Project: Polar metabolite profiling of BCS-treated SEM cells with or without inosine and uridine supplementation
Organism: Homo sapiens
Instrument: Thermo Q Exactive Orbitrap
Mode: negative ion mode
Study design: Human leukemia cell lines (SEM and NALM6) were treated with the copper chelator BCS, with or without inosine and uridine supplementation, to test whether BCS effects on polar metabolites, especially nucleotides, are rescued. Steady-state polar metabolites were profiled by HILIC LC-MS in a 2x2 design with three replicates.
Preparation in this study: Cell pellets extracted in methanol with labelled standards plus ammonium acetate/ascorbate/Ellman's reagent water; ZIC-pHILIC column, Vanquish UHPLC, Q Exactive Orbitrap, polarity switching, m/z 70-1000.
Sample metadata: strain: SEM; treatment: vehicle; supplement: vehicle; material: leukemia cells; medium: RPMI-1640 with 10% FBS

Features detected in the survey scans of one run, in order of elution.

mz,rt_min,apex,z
138.021,13.97,4.7e5,-
174.109,13.97,2.0e5,-
235.079,13.97,9.6e4,-
175.019,13.97,6.2e4,-
253.002,13.97,3.7e4,-
170.996,13.97,3.3e4,-
132.087,13.97,3.3e4,-
494.890,13.97,3.2e4,-
394.756,13.97,2.8e4,-
199.098,13.97,2.5e4,-
124.005,13.97,2.5e4,-
240.052,13.97,2.3e4,-
459.041,13.97,2.1e4,-
208.987,13.99,6.6e4,-
182.110,13.99,3.9e4,-
228.000,13.99,2.8e4,-
164.029,13.99,2.8e4,-
562.971,13.99,2.8e4,-
201.982,13.99,2.0e4,-
371.975,13.99,1.7e4,-
156.079,14.01,6.1e4,-
174.103,14.01,4.2e4,-
379.206,14.01,4.1e4,-
465.052,14.01,2.9e4,-
222.983,14.01,2.4e4,-
209.977,14.01,1.9e4,-
183.114,14.03,9.2e5,-
145.016,14.03,6.7e5,-
131.084,14.03,6.3e5,-
195.087,14.03,2.5e5,1
178.061,14.03,9.8e4,-
205.095,14.03,9.4e4,-
442.932,14.03,7.0e4,-
315.036,14.03,5.5e4,-
245.087,14.03,3.9e4,-
243.180,14.03,2.9e4,-
210.984,14.03,2.4e4,-
136.005,14.03,2.0e4,-
138.095,14.05,1.6e5,-
369.198,14.05,7.1e4,-
187.072,14.05,3.8e4,-
231.063,14.05,3.3e4,-
391.180,14.05,3.1e4,-
155.948,14.05,2.8e4,-
210.034,14.05,2.7e4,-
303.062,14.05,2.3e4,-
121.001,14.05,2.0e4,-
211.061,14.07,3.0e4,-
181.993,14.07,2.2e4,-
77.970,14.07,2.0e4,-
173.113,14.07,1.9e4,-
154.063,14.09,1.1e5,-
290.945,14.09,3.1e4,-
99.020,14.09,3.1e4,-
201.078,14.09,1.7e4,-
311.059,14.11,1.9e4,-
219.042,14.11,1.9e4,-
391.982,14.11,1.8e4,-
415.052,14.11,1.7e4,-
112.989,14.13,2.5e5,-
136.893,14.13,4.3e4,-
220.147,14.13,3.0e4,-
260.049,14.13,2.0e4,-
80.965,14.15,5.8e5,-
301.050,14.15,4.7e4,-
114.935,14.15,3.2e4,-
261.025,14.15,2.4e4,-
274.950,14.17,6.9e4,-
236.005,14.17,3.0e4,-
118.928,14.17,3.0e4,-
309.916,14.17,2.6e4,-
281.249,14.17,2.6e4,-
135.046,14.17,2.3e4,-
213.187,14.17,2.2e4,-
224.057,14.17,2.2e4,-
197.098,14.17,2.0e4,-
365.994,14.17,1.8e4,-
112.939,14.19,2.9e4,-
398.967,14.19,2.4e4,-
131.073,14.19,2.3e4,-
335.026,14.19,2.1e4,-
247.046,14.19,1.9e4,-
254.982,14.21,7.1e5,1
272.883,14.21,2.5e5,-
277.056,14.21,1.8e5,1
259.046,14.21,1.7e5,-
196.904,14.21,4.8e4,-
216.993,14.21,2.3e4,-
127.041,14.21,2.1e4,-
118.010,14.21,1.9e4,-
151.052,14.21,1.9e4,-
363.037,14.21,1.9e4,-
194.907,14.23,9.9e5,-
116.930,14.23,6.4e5,-
145.016,14.23,5.7e5,-
149.010,14.23,5.6e4,-
252.966,14.23,3.5e4,-
274.880,14.23,3.5e4,-
125.902,14.23,2.9e4,-
196.911,14.23,2.1e4,-
